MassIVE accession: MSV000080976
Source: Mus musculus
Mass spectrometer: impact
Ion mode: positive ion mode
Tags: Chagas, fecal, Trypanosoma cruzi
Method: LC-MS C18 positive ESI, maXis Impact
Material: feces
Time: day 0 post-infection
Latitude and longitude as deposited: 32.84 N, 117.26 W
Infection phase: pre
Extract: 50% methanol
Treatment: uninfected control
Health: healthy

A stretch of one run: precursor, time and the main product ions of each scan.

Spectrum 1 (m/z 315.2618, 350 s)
1) add_peak(81.075, 637)
2) add_peak(93.074, 448)
3) add_peak(95.090, 1000)
4) add_peak(107.090, 405)
5) add_peak(109.105, 735)
6) add_peak(121.106, 320)
7) add_peak(123.120, 301)
8) add_peak(135.121, 329)
9) add_peak(145.105, 236)
10) add_peak(261.224, 263)

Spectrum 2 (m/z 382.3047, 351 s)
1) add_peak(85.034, 1000)
2) add_peak(95.090, 157)
3) add_peak(109.106, 428)
4) add_peak(123.121, 352)
5) add_peak(135.121, 157)
6) add_peak(144.106, 459)
7) add_peak(147.120, 159)
8) add_peak(151.080, 330)
9) add_peak(153.133, 170)
10) add_peak(203.184, 172)

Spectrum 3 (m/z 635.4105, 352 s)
1) add_peak(563.377, 1000)
2) add_peak(564.381, 327)
3) add_peak(565.384, 53)

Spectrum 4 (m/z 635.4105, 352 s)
1) add_peak(563.378, 1000)
2) add_peak(564.381, 312)
3) add_peak(565.385, 55)

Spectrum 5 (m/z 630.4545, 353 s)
1) add_peak(103.080, 135)
2) add_peak(117.095, 68)
3) add_peak(131.074, 1000)
4) add_peak(132.077, 91)
5) add_peak(175.136, 74)
6) add_peak(189.117, 106)
7) add_peak(563.377, 660)

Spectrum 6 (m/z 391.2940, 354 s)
1) add_peak(145.105, 631)
2) add_peak(147.120, 205)
3) add_peak(149.136, 254)
4) add_peak(199.151, 207)
5) add_peak(213.167, 211)
6) add_peak(215.182, 225)
7) add_peak(309.260, 1000)
8) add_peak(310.264, 260)
9) add_peak(337.254, 243)
10) add_peak(355.265, 592)

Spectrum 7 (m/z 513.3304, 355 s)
1) add_peak(221.131, 115)
2) add_peak(249.124, 61)
3) add_peak(327.198, 56)
4) add_peak(431.246, 94)
5) add_peak(447.244, 157)
6) add_peak(449.260, 104)
7) add_peak(465.255, 197)
8) add_peak(467.268, 86)
9) add_peak(495.307, 88)
10) add_peak(511.304, 1000)

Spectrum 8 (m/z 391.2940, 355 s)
1) add_peak(145.105, 678)
2) add_peak(147.120, 205)
3) add_peak(149.137, 275)
4) add_peak(199.151, 267)
5) add_peak(201.167, 210)
6) add_peak(215.182, 262)
7) add_peak(309.260, 1000)
8) add_peak(310.264, 250)
9) add_peak(337.255, 200)
10) add_peak(355.265, 617)

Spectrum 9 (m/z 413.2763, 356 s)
1) add_peak(95.090, 829)
2) add_peak(109.106, 821)
3) add_peak(121.105, 917)
4) add_peak(145.105, 666)
5) add_peak(147.121, 844)
6) add_peak(159.120, 1000)
7) add_peak(161.137, 825)
8) add_peak(175.151, 767)
9) add_peak(252.192, 666)
10) add_peak(411.328, 652)

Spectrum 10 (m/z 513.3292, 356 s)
1) add_peak(162.116, 41)
2) add_peak(221.133, 221)
3) add_peak(249.127, 64)
4) add_peak(343.190, 53)
5) add_peak(447.243, 50)
6) add_peak(449.257, 47)
7) add_peak(465.255, 78)
8) add_peak(495.304, 61)
9) add_peak(511.304, 1000)

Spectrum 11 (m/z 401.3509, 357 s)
1) add_peak(121.105, 426)
2) add_peak(133.106, 405)
3) add_peak(135.121, 614)
4) add_peak(147.120, 570)
5) add_peak(161.137, 668)
6) add_peak(175.151, 435)
7) add_peak(201.166, 485)
8) add_peak(215.182, 398)
9) add_peak(365.322, 370)
10) add_peak(383.332, 1000)

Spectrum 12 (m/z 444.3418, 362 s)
1) add_peak(85.033, 1000)
2) add_peak(109.106, 235)
3) add_peak(121.105, 207)
4) add_peak(144.105, 292)
5) add_peak(151.079, 480)
6) add_peak(159.121, 249)
7) add_peak(191.111, 573)
8) add_peak(287.225, 712)
9) add_peak(325.238, 288)
10) add_peak(353.235, 208)
